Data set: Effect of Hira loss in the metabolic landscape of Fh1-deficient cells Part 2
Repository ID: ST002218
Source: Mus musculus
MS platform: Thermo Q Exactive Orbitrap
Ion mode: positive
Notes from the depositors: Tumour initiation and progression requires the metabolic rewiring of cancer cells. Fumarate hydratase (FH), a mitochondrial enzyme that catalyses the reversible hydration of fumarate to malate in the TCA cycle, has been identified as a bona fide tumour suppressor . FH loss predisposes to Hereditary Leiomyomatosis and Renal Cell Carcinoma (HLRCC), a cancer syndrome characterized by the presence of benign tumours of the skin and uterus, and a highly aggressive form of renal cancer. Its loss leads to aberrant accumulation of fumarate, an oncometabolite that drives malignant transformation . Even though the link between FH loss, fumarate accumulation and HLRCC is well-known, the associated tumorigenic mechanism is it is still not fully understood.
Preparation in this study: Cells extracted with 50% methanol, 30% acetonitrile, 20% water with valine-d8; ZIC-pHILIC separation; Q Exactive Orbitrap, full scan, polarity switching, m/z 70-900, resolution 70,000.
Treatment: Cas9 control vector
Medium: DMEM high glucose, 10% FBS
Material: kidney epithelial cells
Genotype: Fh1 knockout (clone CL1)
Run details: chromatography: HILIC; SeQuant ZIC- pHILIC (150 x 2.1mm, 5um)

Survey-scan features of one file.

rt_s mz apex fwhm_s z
665 650.206 2.5e5 10 -
666 513.139 1.3e6 7 -
666 247.048 3.1e5 14 -
666 313.175 2.7e5 9 -
666 116.071 2.6e5 20 -
667 104.107 4.3e5 6 -
667 263.054 2.7e5 20 -
667 166.086 2.4e5 12 -
669 98.984 1.3e6 10 -
669 263.087 1.0e6 9 -
669 306.129 4.9e5 10 -
669 147.168 3.1e5 6 -
670 830.780 5.6e5 5 -
670 370.147 5.0e5 9 -
671 120.102 1.3e6 9 -
671 367.120 9.0e5 14 -
672 339.108 8.7e5 19 -
672 104.107 8.5e5 12 -
672 156.042 6.8e5 14 -
672 674.222 2.3e5 15 -
673 831.281 9.8e5 24 -
673 86.095 3.6e5 16 -
673 242.126 2.4e5 25 -
673 71.072 2.2e5 16 -
675 389.121 1.0e6 16 -
675 80.972 3.0e5 10 -
676 79.021 1.2e6 20 -
676 768.122 9.8e5 12 -
676 767.261 6.0e5 12 -
676 184.024 5.6e5 6 -
676 184.124 5.5e5 9 -
676 560.216 3.7e5 10 -
676 91.784 3.5e5 11 -
676 367.332 1.8e5 12 -
677 134.045 1.4e6 10 -
677 184.053 1.4e6 16 -
677 102.091 1.1e6 25 -
677 118.086 9.9e5 16 -
677 162.076 5.6e5 11 -
677 184.031 5.4e5 15 -
677 354.179 4.7e5 17 -
677 184.112 4.7e5 17 -
678 184.145 1.3e6 9 -
678 425.044 1.2e6 12 -
678 166.026 5.5e5 9 -
678 397.157 5.2e5 20 -
678 86.096 5.2e5 6 -
678 428.109 1.7e5 14 -
680 831.113 1.1e6 14 -
680 264.047 2.9e5 6 -
680 606.248 1.4e5 9 -
680 76.039 1.3e5 15 -
681 275.052 1.1e6 9 -
681 377.150 7.9e5 24 -
681 344.228 3.6e5 9 -
681 342.139 1.6e5 12 -
681 84.044 1.2e5 14 -
682 831.197 8.9e5 16 -
682 696.203 2.5e5 14 -
683 767.180 5.2e5 12 -
683 145.049 3.8e5 11 -
683 242.077 3.2e5 9 -
683 404.187 2.1e5 14 -
683 97.028 1.2e5 12 -
685 163.060 1.3e6 21 -
685 98.984 1.0e6 5 -
685 866.684 4.5e5 7 -
685 388.254 3.9e5 19 -
685 184.113 3.8e5 4 -
685 285.119 3.8e5 15 -
685 767.334 3.2e5 9 -
685 866.452 1.9e5 9 -
686 548.171 9.3e5 14 1
686 456.201 8.7e5 11 1
686 767.026 6.6e5 5 -
686 707.221 5.5e5 9 1
686 123.040 3.0e5 19 -
686 866.530 2.4e5 12 -
686 158.154 2.4e5 383 -
686 830.617 2.2e5 9 -
686 85.028 1.8e5 11 -
687 184.004 8.8e5 9 -
687 830.946 8.5e5 21 2
687 74.096 8.2e5 39 -
687 650.207 4.8e5 14 -
687 174.992 4.0e5 128 -
687 446.186 2.6e5 9 -
687 82.053 2.0e5 15 -
687 430.185 1.9e5 6 -
688 576.192 5.4e5 12 -
688 204.087 3.7e5 16 -
688 219.097 2.7e5 9 -
688 191.128 2.2e5 31 -
688 247.092 2.1e5 5 -
688 514.142 1.9e5 24 -
688 248.032 1.7e5 9 -
688 235.154 1.7e5 25 -
688 164.136 1.7e5 10 -
690 384.115 1.4e6 10 1
690 582.210 9.9e5 10 -
